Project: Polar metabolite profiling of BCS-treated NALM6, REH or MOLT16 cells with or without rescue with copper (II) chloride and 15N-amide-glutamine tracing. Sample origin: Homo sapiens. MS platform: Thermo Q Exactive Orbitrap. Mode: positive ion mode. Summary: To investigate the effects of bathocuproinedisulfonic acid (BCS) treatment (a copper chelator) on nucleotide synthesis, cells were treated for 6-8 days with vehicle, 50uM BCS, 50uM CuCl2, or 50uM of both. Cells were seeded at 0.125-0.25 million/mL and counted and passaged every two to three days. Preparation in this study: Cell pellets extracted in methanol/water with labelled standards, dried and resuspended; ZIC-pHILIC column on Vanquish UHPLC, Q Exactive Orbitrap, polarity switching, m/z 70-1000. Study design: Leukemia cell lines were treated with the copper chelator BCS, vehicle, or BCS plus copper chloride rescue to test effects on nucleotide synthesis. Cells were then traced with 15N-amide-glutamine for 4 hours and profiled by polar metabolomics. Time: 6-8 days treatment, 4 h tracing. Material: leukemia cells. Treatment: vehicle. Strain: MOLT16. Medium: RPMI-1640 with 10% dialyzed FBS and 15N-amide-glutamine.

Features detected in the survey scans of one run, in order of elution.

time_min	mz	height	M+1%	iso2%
1.17	213.099	3.0e5	-	-
1.17	178.098	3.0e5	-	-
1.17	207.088	3.0e5	-	-
1.17	177.077	2.9e5	-	-
1.17	233.114	2.9e5	-	-
1.17	137.071	2.9e5	-	-
1.17	186.088	2.9e5	-	-
1.17	127.050	2.9e5	-	-
1.17	223.119	2.9e5	-	-
1.17	155.082	2.8e5	-	-
1.17	247.129	2.8e5	-	-
1.17	210.099	2.8e5	-	-
1.17	157.097	2.8e5	-	-
1.17	192.088	2.8e5	-	-
1.17	196.108	2.7e5	-	-
1.17	180.113	2.7e5	-	-
1.17	173.104	2.7e5	-	-
1.17	227.114	2.7e5	-	-
1.17	100.051	2.6e5	-	-
1.17	226.130	2.6e5	-	-
1.17	252.109	2.6e5	-	-
1.17	139.062	2.6e5	-	-
1.17	263.124	2.5e5	-	-
1.17	248.114	2.4e5	-	-
1.17	225.098	2.4e5	-	-
1.17	245.114	2.4e5	-	-
1.17	180.077	2.4e5	-	-
1.17	186.124	2.4e5	-	-
1.17	216.124	2.3e5	-	-
1.17	200.103	2.3e5	-	-
1.17	198.088	2.3e5	-	-
1.17	199.083	2.3e5	-	-
1.17	259.129	2.3e5	-	-
1.17	174.088	2.3e5	-	-
1.17	198.099	2.2e5	-	-
1.17	234.098	2.2e5	-	-
1.17	154.061	2.2e5	-	-
1.17	262.129	2.2e5	-	-
1.17	188.103	2.2e5	-	-
1.17	152.093	2.2e5	-	-
1.17	151.062	2.2e5	-	-
1.17	198.124	2.2e5	-	-
1.17	235.130	2.1e5	-	-
1.17	88.095	2.0e5	-	-
1.17	221.103	2.0e5	-	-
1.17	151.087	2.0e5	-	-
1.17	219.099	2.0e5	-	-
1.17	187.119	2.0e5	-	-
1.17	212.103	2.0e5	-	-
1.17	159.077	1.9e5	-	-
1.17	244.119	1.9e5	-	-
1.17	203.104	1.9e5	-	-
1.17	160.072	1.9e5	-	-
1.17	147.077	1.9e5	-	-
1.17	157.072	1.9e5	-	-
1.17	204.088	1.8e5	-	-
1.17	235.119	1.8e5	-	-
1.17	239.114	1.8e5	-	-
1.17	162.103	1.8e5	-	-
1.17	182.129	1.8e5	-	-
1.17	184.072	1.8e5	-	-
1.17	173.082	1.7e5	-	-
1.17	208.083	1.7e5	-	-
1.17	252.145	1.6e5	-	-
1.17	185.092	1.6e5	-	-
1.17	261.145	1.6e5	-	-
1.17	171.077	1.6e5	-	-
1.17	143.093	1.6e5	-	-
1.17	266.124	1.6e5	-	-
1.17	168.088	1.6e5	-	-
1.17	211.083	1.5e5	-	-
1.17	230.103	1.5e5	-	-
1.17	274.140	1.5e5	-	-
1.17	127.062	1.5e5	-	-
1.17	213.135	1.5e5	-	-
1.17	261.109	1.5e5	-	-
1.17	150.078	1.5e5	-	-
1.17	275.124	1.5e5	-	-
1.17	289.140	1.5e5	-	-
1.17	219.124	1.5e5	-	-
1.17	249.109	1.5e5	-	-
1.17	217.108	1.4e5	-	-
1.17	228.109	1.4e5	-	-
1.17	161.092	1.4e5	-	-
1.17	265.140	1.3e5	-	-
1.17	264.145	1.3e5	-	-
1.17	240.109	1.3e5	-	-
1.17	231.098	1.3e5	-	-
1.17	196.083	1.2e5	-	-
1.17	241.129	1.2e5	-	-
1.17	200.093	1.2e5	-	-
1.17	160.087	1.2e5	-	-
1.17	192.113	1.2e5	-	-
1.17	257.114	1.2e5	-	-
1.17	253.140	1.2e5	-	-
1.17	143.118	1.2e5	-	-
1.17	221.151	1.2e5	-	-
1.17	272.125	1.2e5	-	-
1.17	193.072	1.2e5	-	-
1.17	163.062	1.1e5	-	-
1.17	233.103	1.1e5	-	-
1.17	236.150	1.1e5	-	-
1.17	227.104	1.1e5	-	-
1.17	290.135	1.1e5	-	-
1.17	209.140	1.0e5	-	-
1.17	129.077	1.0e5	-	-
1.17	162.066	9.6e4	-	-
1.17	253.129	9.4e4	-	-
1.17	147.067	9.2e4	-	-
1.17	230.175	8.4e4	-	-
1.17	230.140	8.3e4	-	-
1.17	522.252	8.1e4	-	-
1.20	142.123	7.9e4	-	-
1.27	124.124	9.2e4	-	-
1.32	224.114	2.6e5	-	-
1.32	223.119	2.2e5	-	-
1.32	237.134	1.1e5	-	-
1.32	294.115	1.1e5	-	-
1.32	225.135	1.1e5	-	-
1.32	166.061	1.1e5	-	-
1.32	189.077	1.0e5	-	-
1.32	241.119	9.6e4	-	-
1.32	271.129	9.5e4	-	-
1.32	176.082	9.4e4	-	-
1.32	288.195	8.4e4	-	-
1.32	162.077	8.3e4	-	-
1.32	190.098	8.1e4	-	-
1.32	264.108	7.9e4	-	-
1.32	237.163	7.9e4	-	-
1.35	82.048	1.2e5	-	-
1.35	152.034	9.6e4	-	-
1.35	84.064	9.1e4	-	-
1.42	183.194	7.9e4	-	-
1.45	271.094	8.0e4	-	-
1.52	182.191	4.6e5	-	-
1.52	396.197	8.6e4	-	-
1.55	384.294	8.8e4	-	-
1.57	124.095	1.1e5	-	-
1.57	315.173	8.0e4	-	-
1.67	909.543	2.4e5	53	-
1.67	339.288	1.6e5	-	-
1.70	840.567	9.8e5	51	20
1.70	814.555	8.4e5	54	-
1.70	788.540	5.4e5	53	-
1.70	886.398	3.7e5	65	-
1.70	876.554	2.7e5	-	-
1.70	932.621	2.5e5	-	-
1.70	100.510	2.2e5	-	-
1.70	577.518	2.2e5	-	-
1.72	885.363	1.0e6	39	-
1.72	794.564	8.9e5	-	-
1.72	663.452	7.9e5	-	-
1.72	762.523	7.8e5	44	27
1.72	887.560	7.6e5	69	-
1.72	674.281	6.8e5	-	-
1.72	943.414	6.8e5	62	-
1.72	680.475	6.6e5	47	-
1.72	869.367	5.3e5	56	-
1.72	654.330	4.5e5	51	-
1.72	902.571	4.3e5	56	-
1.72	90.066	4.1e5	-	-
1.72	918.369	4.0e5	75	-
1.72	882.599	3.1e5	52	-
1.72	536.505	2.8e5	-	-
1.72	738.540	2.7e5	-	-
1.72	774.537	2.5e5	-	-
1.72	605.550	2.3e5	-	-
1.72	901.342	2.2e5	-	-
1.72	758.215	2.1e5	-	-
1.72	87.398	1.8e5	-	-
1.75	766.532	1.0e6	51	-
1.75	776.552	9.7e5	67	-
1.75	538.521	7.8e5	41	-
1.75	384.771	5.8e5	60	-
1.75	740.520	5.0e5	61	-
1.75	684.198	4.5e5	62	-
1.75	721.503	3.8e5	-	-
1.75	676.297	3.8e5	-	-
1.75	449.336	2.8e5	-	-
1.75	81.505	2.5e5	-	-
1.75	84.284	2.4e5	-	-
1.75	700.568	2.3e5	-	-
1.75	672.270	2.2e5	-	-
1.75	80.502	1.9e5	-	-
1.75	89.954	1.8e5	-	-
1.75	930.605	1.7e5	-	-
1.75	702.537	1.6e5	-	-
1.75	83.617	1.5e5	-	-
1.77	84.620	1.0e6	-	-
1.77	818.602	1.0e6	55	-
1.77	780.584	8.9e5	-	-
1.77	772.614	8.8e5	-	-
1.77	744.551	7.8e5	51	-
1.77	720.549	7.3e5	-	-
1.77	823.637	7.3e5	74	-
1.77	856.578	7.2e5	62	-
1.77	86.951	6.8e5	-	-
1.77	716.555	6.7e5	-	-
1.77	692.554	6.5e5	47	-
1.77	84.507	6.3e5	-	-
